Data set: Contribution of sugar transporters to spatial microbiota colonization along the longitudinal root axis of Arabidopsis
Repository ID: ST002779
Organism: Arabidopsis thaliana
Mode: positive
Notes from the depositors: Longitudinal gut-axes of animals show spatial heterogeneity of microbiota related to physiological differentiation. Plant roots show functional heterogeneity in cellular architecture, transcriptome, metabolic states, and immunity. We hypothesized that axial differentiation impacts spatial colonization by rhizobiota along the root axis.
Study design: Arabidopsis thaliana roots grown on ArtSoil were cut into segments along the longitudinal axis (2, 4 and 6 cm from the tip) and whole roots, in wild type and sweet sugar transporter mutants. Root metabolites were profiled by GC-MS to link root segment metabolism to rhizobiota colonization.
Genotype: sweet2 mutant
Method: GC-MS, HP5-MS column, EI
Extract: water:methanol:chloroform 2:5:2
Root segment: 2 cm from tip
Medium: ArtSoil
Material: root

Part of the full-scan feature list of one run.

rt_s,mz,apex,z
1422,339.0,1.9e3,-
1423,415.0,3.9e3,1
1423,297.1,2.9e3,-
1435,183.1,2.8e3,-
1435,289.2,1.9e3,-
1435,69.1,1.5e4,-
1435,217.1,1.3e4,1
1435,155.1,8.1e3,-
1435,108.1,6.0e3,-
1435,132.0,5.6e3,-
1435,162.1,5.4e3,-
1435,158.1,5.2e3,-
1435,165.1,4.9e3,-
1435,287.2,4.7e3,-
1435,187.1,4.4e3,-
1435,94.0,3.8e3,-
1435,302.3,3.8e3,-
1435,241.1,3.6e3,-
1435,156.0,3.6e3,-
1435,273.2,3.1e3,-
1435,196.1,2.9e3,-
1435,113.0,2.9e3,-
1435,139.1,2.9e3,-
1435,128.0,2.6e3,-
1435,353.3,2.0e3,-
1435,153.1,2.0e3,-
1435,68.0,1.9e3,-
1435,275.2,1.5e4,1
1435,160.1,1.4e4,-
1435,143.1,1.4e4,-
1435,93.1,1.4e4,-
1435,85.1,1.3e4,1
1435,120.1,1.3e4,-
1435,71.1,1.3e4,-
1435,213.1,1.3e4,-
1435,91.0,1.2e4,-
1435,173.1,1.1e4,-
1435,471.4,9.9e3,1
1435,123.1,9.8e3,1
1435,111.1,9.6e3,1
1435,177.1,9.4e3,-
1435,83.1,9.1e3,-
1435,215.2,8.5e3,-
1435,175.1,8.5e3,-
1435,146.1,8.4e3,-
1435,117.1,8.1e3,-
1435,157.1,7.9e3,-
1435,67.0,7.6e3,-
1435,189.1,7.5e3,1
1435,329.2,7.0e3,1
1435,137.1,6.9e3,-
1435,134.1,6.6e3,-
1435,199.1,6.4e3,-
1435,303.3,6.4e3,1
1435,201.1,5.9e3,-
1435,197.1,5.3e3,-
1435,259.2,5.3e3,1
1435,144.1,5.3e3,-
1435,106.1,5.1e3,-
1435,151.1,5.1e3,-
1435,122.1,5.0e3,-
1435,99.1,4.9e3,-
1435,261.2,4.7e3,1
1435,354.3,4.6e3,-
1435,247.2,4.5e3,-
1435,214.1,4.5e3,-
1435,185.1,4.5e3,-
1435,245.2,4.4e3,1
1435,136.1,4.1e3,-
1435,179.0,4.1e3,-
1435,229.1,4.0e3,-
1435,115.0,4.0e3,-
1435,274.2,3.4e3,-
1435,231.2,3.3e3,-
1435,110.1,3.2e3,-
1435,172.1,3.0e3,-
1435,141.1,3.0e3,-
1435,92.0,3.0e3,-
1435,234.2,2.9e3,-
1435,200.1,2.9e3,-
1435,233.2,2.8e3,-
1435,204.1,2.7e3,-
1435,176.0,2.6e3,-
1435,367.3,2.5e3,-
1435,116.0,2.5e3,-
1435,101.0,2.3e3,-
1435,178.1,2.2e3,-
1435,80.0,2.2e3,-
1435,186.1,2.1e3,-
1435,142.0,2.1e3,-
1435,211.0,2.1e3,-
1435,72.0,2.0e3,-
1435,301.2,1.8e3,-
1435,194.0,1.8e3,-
1435,248.2,1.7e3,-
1435,98.0,1.7e3,-
1436,203.1,8.7e3,-
1436,125.1,5.9e3,-
1436,171.1,5.7e3,-
1436,174.1,4.7e3,-
